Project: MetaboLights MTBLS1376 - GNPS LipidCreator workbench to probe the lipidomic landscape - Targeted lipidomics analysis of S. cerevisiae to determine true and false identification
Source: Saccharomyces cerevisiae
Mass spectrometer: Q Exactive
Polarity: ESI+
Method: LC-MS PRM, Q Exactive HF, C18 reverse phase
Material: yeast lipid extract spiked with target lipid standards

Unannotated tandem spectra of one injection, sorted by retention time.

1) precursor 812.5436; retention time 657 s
237.2213 <0.02>, 240.2409 <0.03>, 549.4883 <0.11>, 550.4911 <0.66>, 551.4943 <0.48>, 552.4972 <1.00>

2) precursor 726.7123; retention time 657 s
66.0714 <0.04>, 71.0664 <0.04>, 211.8830 <0.04>, 211.9045 <1.00>, 211.9250 <0.13>, 211.9336 <0.13>, 211.9420 <0.14>, 211.9504 <0.08>, 211.9586 <0.05>, 250.8572 <0.04>, 280.8794 <0.03>, 571.4700 <0.24>, 611.4651 <0.04>, 709.4393 <0.07>

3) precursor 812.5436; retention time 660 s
184.0734 <0.03>, 235.9934 <0.03>, 549.4881 <0.10>, 550.4912 <0.63>, 551.4944 <0.44>, 552.4974 <1.00>, 712.8077 <0.02>

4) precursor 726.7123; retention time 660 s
88.1147 <0.03>, 96.8625 <0.02>, 120.1492 <0.03>, 157.9991 <0.03>, 194.2300 <0.03>, 208.2130 <0.02>, 230.1925 <0.03>, 325.0065 <0.03>, 399.7113 <0.03>, 563.6038 <0.03>, 571.4717 <1.00>, 709.4427 <0.04>, 713.0595 <0.03>, 713.1202 <0.04>

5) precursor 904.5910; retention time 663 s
71.0876 <0.06>, 136.1803 <0.07>, 211.8950 <0.79>, 211.9094 <1.00>, 211.9195 <0.36>, 211.9287 <0.24>, 211.9374 <0.27>, 211.9460 <0.23>, 211.9548 <0.18>, 280.7935 <0.07>, 361.8355 <0.06>, 447.9662 <0.06>, 623.3936 <0.07>, 791.4954 <0.06>

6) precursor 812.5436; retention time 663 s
184.0734 <0.11>, 235.9928 <0.02>, 238.2245 <0.03>, 549.4867 <0.10>, 550.4911 <0.61>, 551.4940 <0.43>, 552.4970 <1.00>, 712.6562 <0.07>

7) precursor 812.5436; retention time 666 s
155.1506 <0.04>, 184.0734 <0.43>, 417.1446 <0.05>, 517.8755 <0.05>, 549.4852 <0.05>, 550.4924 <0.53>, 551.4943 <0.47>, 552.4973 <1.00>, 582.9814 <0.05>, 712.9173 <0.06>, 712.9755 <0.07>

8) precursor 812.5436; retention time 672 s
81.8948 <0.04>, 184.0736 <0.21>, 211.8783 <0.04>, 211.9025 <1.00>, 211.9261 <0.23>, 211.9356 <0.26>, 211.9447 <0.28>, 211.9533 <0.13>, 211.9744 <0.04>, 377.7755 <0.04>, 550.4913 <0.29>, 551.4945 <0.20>, 552.4971 <0.41>, 703.9405 <0.04>

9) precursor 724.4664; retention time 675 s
142.9480 <0.40>, 211.8976 <1.00>, 211.9120 <0.67>, 211.9215 <0.34>, 211.9314 <0.35>, 211.9402 <0.33>, 211.9490 <0.25>, 211.9576 <0.10>, 284.7371 <0.06>, 299.1276 <0.06>, 320.6977 <0.06>

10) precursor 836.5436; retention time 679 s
146.0447 <0.02>, 184.0733 <0.03>, 211.9017 <0.17>, 211.9222 <0.03>, 211.9310 <0.02>, 211.9395 <0.03>, 211.9479 <0.02>, 575.5026 <0.15>, 576.5067 <1.00>

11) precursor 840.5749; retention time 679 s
168.1018 <0.04>, 184.0735 <0.18>, 253.2674 <0.03>, 265.0199 <0.05>, 266.0036 <1.00>, 512.3906 <0.03>, 546.7885 <0.05>, 575.5032 <0.14>, 587.1959 <0.03>, 670.5825 <0.03>, 695.4591 <0.03>, 712.3971 <0.03>, 712.4597 <0.08>, 781.4961 <0.04>

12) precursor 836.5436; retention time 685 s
184.0730 <0.11>, 238.2252 <0.02>, 329.1965 <0.02>, 385.7586 <0.02>, 575.5036 <0.25>, 576.4555 <0.03>, 576.5065 <1.00>, 577.5074 <0.03>, 713.2632 <0.08>

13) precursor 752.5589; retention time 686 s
86.0969 <0.26>, 146.9817 <0.50>, 439.2216 <0.02>, 498.2960 <0.02>, 547.4722 <0.16>, 569.4538 <0.95>, 693.4460 <1.00>

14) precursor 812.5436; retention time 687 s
64.0154 <0.04>, 146.9819 <0.14>, 151.9637 <0.04>, 184.0738 <0.05>, 185.0301 <0.04>, 266.8702 <0.04>, 370.9284 <0.04>, 398.9297 <0.05>, 523.1597 <0.04>, 569.4533 <0.20>, 628.4799 <0.04>, 693.4455 <0.39>, 712.6419 <0.09>, 752.5200 <1.00>

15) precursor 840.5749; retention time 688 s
184.0734 <0.09>, 211.8983 <1.00>, 211.9111 <0.14>, 211.9184 <0.16>, 211.9273 <0.08>, 211.9354 <0.07>, 211.9435 <0.07>, 211.9598 <0.05>, 265.0209 <0.04>, 433.0335 <0.04>, 563.5012 <0.28>, 738.9957 <0.04>, 742.6564 <0.04>, 781.4982 <0.08>

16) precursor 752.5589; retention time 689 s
86.0969 <0.25>, 146.9817 <0.49>, 439.2220 <0.02>, 547.4720 <0.15>, 569.4538 <0.94>, 693.4460 <1.00>

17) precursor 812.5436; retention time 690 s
74.0874 <0.04>, 86.0970 <0.04>, 146.9819 <0.15>, 150.8722 <0.04>, 158.1430 <0.04>, 184.0729 <0.05>, 199.2302 <0.05>, 427.1510 <0.04>, 478.3577 <0.04>, 569.4561 <0.27>, 628.1479 <0.04>, 693.4465 <0.44>, 712.8989 <0.07>, 752.5192 <1.00>

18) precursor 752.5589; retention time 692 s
86.0968 <0.25>, 146.9817 <0.46>, 439.2215 <0.02>, 498.2957 <0.02>, 547.4717 <0.16>, 569.4536 <0.95>, 693.4459 <1.00>

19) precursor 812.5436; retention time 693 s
78.9682 <0.04>, 86.0967 <0.07>, 146.9818 <0.15>, 183.2006 <0.04>, 184.0736 <0.05>, 245.1367 <0.04>, 263.0957 <0.04>, 480.2766 <0.04>, 569.4537 <0.36>, 597.2307 <0.04>, 693.4489 <0.43>, 712.6612 <0.08>, 712.7249 <0.04>, 752.5195 <1.00>

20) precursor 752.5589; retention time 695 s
86.0969 <0.24>, 146.9817 <0.48>, 211.9008 <0.04>, 439.2216 <0.02>, 498.2951 <0.02>, 547.4719 <0.16>, 569.4537 <0.94>, 693.4460 <1.00>

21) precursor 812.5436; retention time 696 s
133.0919 <0.04>, 146.9816 <0.09>, 152.8186 <0.05>, 184.0737 <0.07>, 211.8920 <0.13>, 211.9029 <1.00>, 211.9236 <0.07>, 211.9320 <0.07>, 211.9398 <0.06>, 569.4539 <0.27>, 693.4450 <0.32>, 703.4497 <0.04>, 752.5203 <0.72>, 755.4730 <0.04>

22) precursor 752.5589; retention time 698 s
86.0969 <0.23>, 146.9817 <0.44>, 439.2214 <0.02>, 498.2952 <0.03>, 547.4722 <0.15>, 569.4537 <0.92>, 693.4460 <1.00>

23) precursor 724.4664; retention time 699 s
102.9230 <0.05>, 152.8943 <0.06>, 178.9870 <0.05>, 211.8928 <0.69>, 211.9066 <1.00>, 211.9162 <0.28>, 211.9325 <0.12>, 211.9405 <0.09>, 211.9486 <0.09>, 266.3189 <0.06>, 364.3610 <0.06>, 551.4941 <0.47>, 589.1484 <0.06>, 724.4747 <0.07>

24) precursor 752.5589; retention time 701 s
86.0968 <0.23>, 146.9817 <0.45>, 439.2218 <0.03>, 498.2950 <0.03>, 547.4719 <0.17>, 569.4536 <0.92>, 693.4459 <1.00>

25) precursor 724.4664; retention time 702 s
120.9663 <0.02>, 178.0240 <0.03>, 547.4706 <0.04>, 549.4878 <0.13>, 550.4911 <0.15>, 551.4941 <1.00>, 569.4536 <0.15>, 667.4288 <0.28>, 711.9373 <0.04>

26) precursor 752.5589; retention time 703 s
86.0968 <0.24>, 146.9816 <0.49>, 439.2222 <0.03>, 498.2955 <0.02>, 547.4715 <0.16>, 569.4536 <0.97>, 693.4459 <1.00>

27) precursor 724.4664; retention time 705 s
120.9661 <0.03>, 178.0239 <0.11>, 547.4719 <0.13>, 549.4875 <0.16>, 550.4911 <0.11>, 551.4940 <1.00>, 569.4536 <0.45>, 667.4303 <0.59>

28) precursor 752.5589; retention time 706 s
86.0969 <0.23>, 146.9817 <0.47>, 439.2216 <0.02>, 547.4717 <0.15>, 569.4537 <0.91>, 597.4886 <0.03>, 693.4460 <1.00>

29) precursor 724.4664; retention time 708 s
120.9663 <0.05>, 178.0240 <0.17>, 413.2061 <0.02>, 547.4719 <0.22>, 549.4871 <0.11>, 550.4918 <0.09>, 551.4941 <0.62>, 569.4538 <0.64>, 667.4305 <1.00>

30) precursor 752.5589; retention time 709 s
86.0968 <0.23>, 146.9817 <0.46>, 311.2580 <0.02>, 547.4717 <0.16>, 563.5021 <0.02>, 569.4536 <0.94>, 597.4873 <0.09>, 693.4459 <1.00>

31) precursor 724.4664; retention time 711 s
120.9663 <0.07>, 178.0239 <0.18>, 413.2052 <0.03>, 547.4720 <0.22>, 549.4861 <0.07>, 550.4931 <0.05>, 551.4938 <0.34>, 569.4537 <0.69>, 667.4304 <1.00>

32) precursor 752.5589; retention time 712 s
86.0969 <0.26>, 146.9817 <0.49>, 311.2579 <0.02>, 439.2210 <0.02>, 498.2951 <0.02>, 547.4720 <0.17>, 563.5029 <0.03>, 569.4539 <1.00>, 597.4876 <0.07>, 693.4462 <0.98>

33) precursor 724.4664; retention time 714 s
120.9666 <0.04>, 178.0240 <0.16>, 413.2048 <0.02>, 547.4727 <0.25>, 549.4890 <0.05>, 551.4928 <0.11>, 569.4539 <0.70>, 667.4302 <1.00>

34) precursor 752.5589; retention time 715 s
86.0969 <0.25>, 146.9817 <0.45>, 262.9068 <0.03>, 439.2207 <0.02>, 547.4720 <0.17>, 569.4539 <0.91>, 597.4882 <0.04>, 693.4461 <1.00>

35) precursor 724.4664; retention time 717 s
57.9047 <0.04>, 120.9665 <0.05>, 178.0241 <0.19>, 246.7238 <0.04>, 308.8044 <0.04>, 354.7590 <0.04>, 400.1364 <0.04>, 547.4713 <0.23>, 549.4890 <0.04>, 551.4928 <0.06>, 569.4540 <0.70>, 667.4298 <1.00>, 679.5120 <0.04>, 712.9278 <0.09>

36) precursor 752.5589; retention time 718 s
86.0969 <0.20>, 146.9817 <0.45>, 211.8978 <0.10>, 211.9115 <0.03>, 211.9203 <0.02>, 262.9070 <0.06>, 360.8848 <0.03>, 439.2214 <0.03>, 498.2952 <0.02>, 547.4722 <0.15>, 569.4537 <0.88>, 693.4459 <1.00>

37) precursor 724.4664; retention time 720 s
99.9300 <0.06>, 114.9482 <0.07>, 122.1060 <0.06>, 278.2589 <0.06>, 361.7903 <0.06>, 467.7671 <0.06>, 488.8320 <0.06>, 547.4740 <0.10>, 551.4962 <0.10>, 569.4531 <0.64>, 667.4308 <1.00>, 692.9809 <0.07>, 713.2131 <0.08>, 713.2738 <0.09>

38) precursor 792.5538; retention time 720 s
102.0553 <0.09>, 184.0732 <0.09>, 211.8909 <0.04>, 211.9053 <0.15>, 211.9167 <0.03>, 211.9263 <0.03>, 211.9354 <0.04>, 211.9443 <0.04>, 575.5030 <0.14>, 576.5067 <1.00>

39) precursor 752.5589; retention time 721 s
86.0969 <0.25>, 146.9818 <0.49>, 262.9069 <0.08>, 360.8849 <0.05>, 439.2230 <0.02>, 498.2946 <0.02>, 547.4720 <0.14>, 569.4540 <0.93>, 693.4464 <1.00>, 712.6571 <0.02>

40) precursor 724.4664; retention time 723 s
113.9923 <0.06>, 120.9666 <0.06>, 178.0240 <0.27>, 211.8733 <0.06>, 211.8945 <0.85>, 211.9089 <0.65>, 211.9181 <0.34>, 211.9283 <0.28>, 211.9372 <0.29>, 211.9460 <0.22>, 211.9545 <0.09>, 547.4706 <0.27>, 569.4543 <0.71>, 667.4306 <1.00>

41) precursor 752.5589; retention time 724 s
86.0969 <0.21>, 146.9818 <0.42>, 262.9072 <0.11>, 360.8834 <0.06>, 547.4723 <0.15>, 569.4540 <0.91>, 693.4463 <1.00>, 712.6294 <0.03>

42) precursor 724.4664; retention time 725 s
87.9545 <0.06>, 120.9661 <0.07>, 124.8525 <0.05>, 178.0235 <0.11>, 199.8533 <0.06>, 277.3368 <0.07>, 327.7993 <0.06>, 393.6833 <0.06>, 547.4704 <0.30>, 555.6431 <0.06>, 569.4537 <0.67>, 599.1757 <0.07>, 667.4318 <1.00>, 712.2205 <0.08>

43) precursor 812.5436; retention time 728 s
116.0708 <0.98>, 117.0742 <0.20>, 118.0752 <0.02>, 139.1637 <0.02>, 184.0738 <0.09>, 236.0294 <1.00>, 237.0336 <0.24>, 238.0342 <0.12>, 267.8891 <0.02>, 518.7939 <0.04>, 577.5125 <0.02>, 599.4928 <0.03>, 711.4820 <0.09>, 712.7390 <0.03>

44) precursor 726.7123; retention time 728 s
103.8714 <0.05>, 162.8198 <0.05>, 211.8904 <0.37>, 211.9052 <1.00>, 211.9161 <0.29>, 211.9265 <0.27>, 211.9352 <0.28>, 211.9443 <0.24>, 211.9525 <0.12>, 215.0122 <0.05>, 245.2701 <0.05>, 512.9617 <0.06>, 635.3265 <0.05>, 701.5720 <0.06>

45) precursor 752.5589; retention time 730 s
86.0969 <0.23>, 146.9817 <0.45>, 262.9070 <0.16>, 360.8834 <0.10>, 547.4722 <0.16>, 569.4540 <0.91>, 597.4871 <0.05>, 693.4465 <1.00>, 712.7540 <0.03>

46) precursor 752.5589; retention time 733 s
86.0969 <0.20>, 146.9818 <0.47>, 262.9070 <0.24>, 360.8835 <0.13>, 547.4725 <0.11>, 569.4543 <0.93>, 597.4874 <0.08>, 693.4466 <1.00>, 712.6852 <0.04>

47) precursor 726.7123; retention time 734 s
62.9847 <0.24>, 64.9782 <0.26>, 221.9900 <0.29>, 264.7478 <0.28>, 267.9783 <0.26>, 297.1596 <0.34>, 372.7824 <0.32>, 712.9467 <1.00>

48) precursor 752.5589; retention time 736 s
86.0969 <0.23>, 146.9818 <0.42>, 262.9068 <0.16>, 360.8837 <0.11>, 547.4719 <0.14>, 569.4542 <0.93>, 597.4888 <0.07>, 693.4460 <1.00>, 712.6238 <0.03>

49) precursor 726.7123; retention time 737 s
87.8986 <0.25>, 150.9778 <0.27>, 254.2182 <0.25>, 304.7577 <0.27>, 508.3579 <0.29>, 639.0305 <0.26>, 667.4360 <0.32>, 713.1987 <1.00>

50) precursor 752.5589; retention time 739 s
86.0969 <0.27>, 146.9817 <0.49>, 547.4709 <0.16>, 563.5028 <0.17>, 569.4538 <0.94>, 597.4885 <0.17>, 693.4457 <1.00>, 712.4503 <0.07>

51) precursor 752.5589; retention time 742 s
86.0969 <0.23>, 146.9818 <0.41>, 211.8910 <0.25>, 211.9049 <0.42>, 211.9147 <0.10>, 211.9313 <0.05>, 211.9395 <0.05>, 211.9478 <0.03>, 313.2753 <0.03>, 547.4719 <0.19>, 563.5015 <0.26>, 569.4536 <0.94>, 597.4857 <0.21>, 693.4462 <1.00>

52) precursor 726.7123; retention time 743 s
88.9205 <0.36>, 229.1132 <0.50>, 253.7419 <0.41>, 461.6753 <0.43>, 713.2034 <1.00>

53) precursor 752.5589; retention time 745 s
86.0969 <0.20>, 88.0353 <0.03>, 96.9653 <0.03>, 146.9817 <0.42>, 166.8682 <0.03>, 184.0733 <0.04>, 547.4730 <0.16>, 563.5023 <0.10>, 569.4538 <0.85>, 597.4863 <0.11>, 636.6625 <0.03>, 693.4463 <1.00>, 712.6161 <0.04>, 712.6832 <0.08>

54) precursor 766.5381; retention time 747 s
86.0968 <0.11>, 142.0265 <0.11>, 146.9815 <0.11>, 192.0039 <0.33>, 438.3697 <0.11>, 467.3728 <1.00>, 483.3672 <0.51>, 550.4902 <0.43>, 583.4700 <0.46>, 590.3819 <0.11>, 597.4868 <0.41>, 707.4624 <0.55>, 713.2405 <0.19>, 766.5349 <0.56>

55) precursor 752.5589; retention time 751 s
72.0813 <0.27>, 86.0969 <0.21>, 146.9817 <0.39>, 373.2499 <0.02>, 547.4720 <0.11>, 569.4545 <0.91>, 693.4464 <1.00>, 712.4301 <0.06>

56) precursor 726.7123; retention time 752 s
133.0038 <0.03>, 211.8808 <0.05>, 211.8897 <0.17>, 211.9032 <1.00>, 211.9140 <0.13>, 211.9234 <0.11>, 211.9318 <0.15>, 211.9404 <0.15>, 211.9488 <0.07>, 211.9572 <0.06>, 260.9284 <0.04>, 445.7591 <0.04>, 616.9424 <0.04>, 667.4417 <0.04>

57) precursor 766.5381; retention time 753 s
146.9820 <0.09>, 192.0035 <0.09>, 211.8997 <1.00>, 211.9113 <0.13>, 211.9204 <0.11>, 211.9294 <0.17>, 211.9378 <0.16>, 211.9463 <0.12>, 550.4920 <0.19>, 583.4687 <0.34>, 597.4869 <0.20>, 651.5298 <0.06>, 707.4632 <0.28>, 766.5382 <0.33>

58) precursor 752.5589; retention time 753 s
72.0813 <0.25>, 86.0970 <0.22>, 146.9818 <0.41>, 184.0737 <0.03>, 302.6918 <0.02>, 337.2649 <0.02>, 439.2238 <0.03>, 484.9171 <0.02>, 547.4714 <0.17>, 569.4540 <0.92>, 597.4852 <0.03>, 693.4462 <1.00>, 712.7642 <0.06>

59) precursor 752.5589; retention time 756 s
55.9722 <0.02>, 60.9155 <0.02>, 72.0813 <0.14>, 86.0969 <0.24>, 112.0350 <0.02>, 146.9818 <0.42>, 262.9084 <0.10>, 360.8841 <0.03>, 416.8459 <0.02>, 425.7790 <0.02>, 547.4716 <0.17>, 569.4532 <0.87>, 693.4462 <1.00>, 712.6802 <0.05>

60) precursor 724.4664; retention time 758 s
57.9234 <0.05>, 62.0420 <0.05>, 102.8497 <0.05>, 148.9975 <0.43>, 164.0081 <0.09>, 164.9430 <0.05>, 240.1729 <0.05>, 576.5071 <0.06>, 598.4890 <1.00>, 601.1124 <0.05>, 601.1713 <0.06>, 612.5989 <0.05>, 712.9570 <0.09>, 713.0165 <0.07>

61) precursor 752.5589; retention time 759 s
72.0814 <0.05>, 86.0969 <0.18>, 122.8477 <0.02>, 146.9818 <0.40>, 262.9073 <0.09>, 311.2460 <0.02>, 323.3322 <0.02>, 328.8362 <0.02>, 360.8838 <0.04>, 361.4345 <0.02>, 547.4721 <0.14>, 569.4540 <0.82>, 693.4464 <1.00>, 712.5872 <0.05>

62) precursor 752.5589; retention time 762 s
72.0815 <0.03>, 83.9558 <0.03>, 86.0969 <0.22>, 107.0330 <0.04>, 146.9816 <0.50>, 262.9070 <0.21>, 295.0536 <0.03>, 360.8834 <0.17>, 547.4720 <0.08>, 569.4537 <1.00>, 576.6479 <0.03>, 589.5054 <0.04>, 693.4462 <0.99>, 712.4310 <0.15>

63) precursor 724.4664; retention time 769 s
211.8804 <0.05>, 211.8896 <0.29>, 211.9036 <1.00>, 211.9142 <0.20>, 211.9320 <0.17>, 211.9402 <0.15>, 211.9488 <0.09>, 414.2474 <0.05>, 519.2629 <0.05>, 567.3201 <0.07>, 592.3893 <0.05>, 598.4887 <0.06>, 623.3853 <0.51>, 679.4495 <0.06>

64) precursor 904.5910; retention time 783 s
105.8521 <0.03>, 237.9733 <0.04>, 281.0815 <0.03>, 359.2482 <0.03>, 521.8485 <0.04>, 623.4913 <0.04>, 627.5312 <0.06>, 712.7979 <0.14>, 712.8641 <0.05>, 719.4589 <0.75>, 747.4820 <0.06>, 806.4886 <1.00>, 806.5590 <0.22>, 835.6794 <0.04>

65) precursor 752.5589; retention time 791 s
76.9394 <0.02>, 86.0968 <0.03>, 146.9818 <0.12>, 178.0238 <0.04>, 569.4528 <0.20>, 575.5015 <0.03>, 577.5193 <0.16>, 578.5229 <0.13>, 579.5256 <1.00>, 597.4849 <0.16>, 649.0079 <0.02>, 693.4462 <0.21>, 695.4605 <0.28>, 712.6443 <0.07>

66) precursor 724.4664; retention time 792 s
153.8130 <0.04>, 211.8790 <0.06>, 211.8877 <0.29>, 211.9012 <1.00>, 211.9275 <0.10>, 211.9356 <0.08>, 211.9440 <0.08>, 253.3170 <0.05>, 519.7261 <0.04>, 556.2473 <0.06>, 612.3078 <0.08>, 674.1602 <0.06>, 679.5087 <0.04>, 703.0385 <0.04>

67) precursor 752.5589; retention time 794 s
86.0969 <0.02>, 120.9663 <0.06>, 146.9818 <0.04>, 178.0240 <0.22>, 569.4550 <0.10>, 575.5035 <0.25>, 577.5193 <0.04>, 579.5251 <0.11>, 597.4852 <0.72>, 693.4429 <0.10>, 695.4618 <1.00>, 712.5884 <0.05>

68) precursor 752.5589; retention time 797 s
120.9663 <0.07>, 178.0239 <0.21>, 569.4555 <0.04>, 575.5032 <0.21>, 597.4850 <0.71>, 693.4456 <0.05>, 695.4617 <1.00>

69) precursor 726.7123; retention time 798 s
188.8944 <0.06>, 211.8817 <0.08>, 211.8909 <0.59>, 211.9045 <1.00>, 211.9151 <0.22>, 211.9220 <0.13>, 211.9303 <0.10>, 211.9384 <0.10>, 211.9466 <0.12>, 480.8822 <0.06>, 492.0342 <0.07>, 595.3541 <0.06>, 644.0553 <0.06>, 669.4453 <0.23>

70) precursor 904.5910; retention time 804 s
135.9698 <0.03>, 211.8948 <0.80>, 211.9079 <0.12>, 211.9161 <0.16>, 211.9248 <0.11>, 211.9333 <0.11>, 211.9415 <0.11>, 211.9496 <0.04>, 223.9760 <0.03>, 375.0894 <0.03>, 719.4587 <0.58>, 747.4893 <0.13>, 806.4888 <1.00>, 806.5637 <0.23>

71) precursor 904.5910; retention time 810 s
64.9034 <0.04>, 86.0970 <0.03>, 177.1086 <0.03>, 253.2278 <0.03>, 325.2961 <0.04>, 386.4158 <0.04>, 421.5177 <0.04>, 581.6996 <0.04>, 614.6570 <0.04>, 712.5166 <0.07>, 719.4589 <0.69>, 806.4105 <0.07>, 806.4901 <1.00>, 806.5648 <0.13>

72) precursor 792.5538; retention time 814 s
72.0813 <0.21>, 184.0737 <0.16>, 207.9199 <0.04>, 211.8994 <1.00>, 211.9113 <0.13>, 211.9213 <0.16>, 211.9301 <0.20>, 211.9387 <0.18>, 211.9476 <0.14>, 549.4864 <0.29>, 554.8939 <0.04>, 579.5245 <0.07>, 702.9163 <0.04>, 792.5527 <0.08>

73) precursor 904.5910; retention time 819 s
64.9874 <0.06>, 64.9956 <0.07>, 84.0804 <0.06>, 87.0069 <0.05>, 151.0165 <0.05>, 230.0478 <0.05>, 266.8774 <0.05>, 365.7504 <0.05>, 711.4997 <0.18>, 719.4604 <0.69>, 747.4857 <0.08>, 806.4890 <1.00>, 806.5676 <0.22>, 857.1001 <0.06>

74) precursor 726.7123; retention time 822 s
147.8355 <0.05>, 150.1064 <0.05>, 211.8929 <1.00>, 211.9070 <0.35>, 211.9165 <0.27>, 211.9259 <0.23>, 211.9347 <0.27>, 211.9432 <0.15>, 211.9518 <0.07>, 338.7376 <0.05>, 398.8854 <0.05>, 454.7381 <0.05>, 537.0098 <0.06>, 553.3296 <0.05>

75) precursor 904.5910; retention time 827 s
211.8985 <1.00>, 211.9203 <0.17>, 211.9290 <0.16>, 211.9377 <0.17>, 211.9463 <0.13>, 211.9550 <0.06>, 298.9937 <0.05>, 364.0633 <0.04>, 378.8786 <0.05>, 493.7118 <0.04>, 707.1197 <0.04>, 719.4579 <0.19>, 806.4868 <0.32>, 806.5625 <0.09>

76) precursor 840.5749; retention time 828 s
86.0603 <0.07>, 211.8746 <0.06>, 211.8840 <0.13>, 211.8976 <1.00>, 211.9095 <0.14>, 211.9190 <0.15>, 211.9280 <0.18>, 211.9365 <0.17>, 211.9450 <0.13>, 211.9536 <0.05>, 266.0793 <0.07>, 546.7867 <0.16>, 553.0027 <0.04>, 587.7921 <0.04>

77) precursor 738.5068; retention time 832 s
120.9662 <0.07>, 164.0082 <0.81>, 211.8747 <0.05>, 211.8851 <0.19>, 211.8998 <1.00>, 211.9120 <0.15>, 211.9229 <0.21>, 211.9319 <0.29>, 211.9409 <0.21>, 211.9498 <0.15>, 575.5060 <0.05>, 597.4845 <0.45>, 695.4614 <0.44>, 738.5030 <0.52>

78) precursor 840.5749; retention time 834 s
239.2796 <0.05>, 244.8965 <0.05>, 316.7226 <0.05>, 431.1431 <0.04>, 437.2195 <0.04>, 528.7778 <0.09>, 546.7881 <1.00>, 612.1818 <0.05>, 626.7537 <0.06>, 630.1060 <0.04>, 644.7643 <0.16>, 712.4384 <0.16>, 720.4622 <0.07>, 742.4440 <0.06>

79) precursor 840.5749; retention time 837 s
84.0435 <0.05>, 244.8974 <0.14>, 337.3534 <0.04>, 348.8671 <0.05>, 459.8303 <0.04>, 528.7773 <0.09>, 546.7885 <1.00>, 626.7522 <0.06>, 644.7659 <0.14>, 700.9395 <0.04>, 712.8033 <0.09>, 712.8651 <0.05>, 720.4643 <0.30>, 742.4453 <0.23>

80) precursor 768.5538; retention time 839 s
155.0103 <0.16>, 312.2396 <0.13>, 340.2357 <0.05>, 341.2386 <0.04>, 341.3055 <0.08>, 342.3079 <0.11>, 343.3112 <0.05>, 579.5349 <0.20>, 585.4842 <0.04>, 651.5320 <0.13>, 653.5406 <1.00>, 709.4766 <0.04>, 712.5127 <0.04>, 768.5518 <0.05>

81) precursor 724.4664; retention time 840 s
123.0678 <0.05>, 211.8832 <0.28>, 211.8987 <1.00>, 211.9110 <0.25>, 211.9222 <0.36>, 211.9316 <0.35>, 211.9406 <0.31>, 211.9500 <0.09>, 333.6688 <0.05>, 334.6933 <0.05>, 420.7434 <0.04>, 653.6198 <0.05>

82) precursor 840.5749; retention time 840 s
136.0380 <0.05>, 244.8966 <0.43>, 273.2419 <0.06>, 527.4774 <0.05>, 528.7775 <0.09>, 535.7203 <0.05>, 546.7880 <1.00>, 625.8423 <0.06>, 626.7529 <0.11>, 644.7631 <0.27>, 669.2620 <0.06>, 713.1725 <0.20>, 720.4630 <0.64>, 742.4456 <0.46>

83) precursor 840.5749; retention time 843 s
88.0355 <0.07>, 223.8247 <0.07>, 244.8957 <0.44>, 292.1311 <0.41>, 510.5617 <0.07>, 528.7770 <0.11>, 546.7891 <1.00>, 626.7512 <0.09>, 644.7672 <0.13>, 712.1998 <0.14>, 720.4608 <0.86>, 742.4434 <0.66>, 790.7495 <0.08>, 822.4133 <0.07>

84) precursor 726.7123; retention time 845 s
157.9585 <0.06>, 211.8874 <0.56>, 211.9016 <1.00>, 211.9380 <0.22>, 246.8168 <0.06>, 270.3035 <0.05>

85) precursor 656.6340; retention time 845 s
311.2579 <0.04>, 383.2792 <1.00>, 411.3102 <0.04>, 467.3717 <0.25>, 467.4084 <0.41>

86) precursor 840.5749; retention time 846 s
184.0730 <0.10>, 186.0793 <0.07>, 233.1070 <0.07>, 244.8961 <0.65>, 292.1309 <0.40>, 463.1195 <0.07>, 528.7786 <0.11>, 546.7880 <0.84>, 644.7648 <0.13>, 713.0751 <0.26>, 715.8057 <0.07>, 720.4636 <1.00>, 742.4427 <0.67>, 822.4119 <0.07>

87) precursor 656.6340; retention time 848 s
383.2508 <0.03>, 383.2789 <1.00>, 411.3096 <0.02>, 467.3727 <0.28>, 467.4095 <0.37>, 603.5324 <0.03>

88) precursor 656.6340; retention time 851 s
64.9393 <0.03>, 76.9517 <0.02>, 84.0466 <0.02>, 142.9481 <0.08>, 162.1683 <0.02>, 186.1963 <0.03>, 383.2510 <0.03>, 383.2791 <1.00>, 418.7576 <0.02>, 467.3731 <0.19>, 467.4095 <0.46>, 546.0609 <0.03>, 583.9132 <0.03>, 603.5312 <0.04>

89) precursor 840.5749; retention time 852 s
211.8848 <0.24>, 211.8988 <1.00>, 211.9093 <0.18>, 211.9187 <0.15>, 211.9272 <0.15>, 211.9357 <0.16>, 211.9441 <0.09>, 244.8963 <0.51>, 528.7775 <0.17>, 546.7875 <0.55>, 626.7510 <0.07>, 644.7615 <0.16>, 720.4625 <0.56>, 742.4460 <0.43>

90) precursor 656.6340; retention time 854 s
74.0112 <0.04>, 90.0591 <0.04>, 142.9480 <1.00>, 211.8917 <0.93>, 211.9054 <0.27>, 211.9141 <0.21>, 211.9231 <0.19>, 211.9317 <0.18>, 211.9400 <0.12>, 211.9487 <0.09>, 383.2787 <0.95>, 467.3725 <0.19>, 467.4092 <0.39>, 536.4373 <0.07>

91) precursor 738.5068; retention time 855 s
72.0817 <0.06>, 82.9642 <0.06>, 164.0084 <0.18>, 211.8846 <0.41>, 211.8986 <1.00>, 211.9081 <0.25>, 211.9174 <0.14>, 211.9261 <0.19>, 211.9343 <0.14>, 211.9426 <0.11>, 404.1446 <0.05>, 477.6790 <0.06>, 597.4849 <0.06>, 738.5023 <0.17>
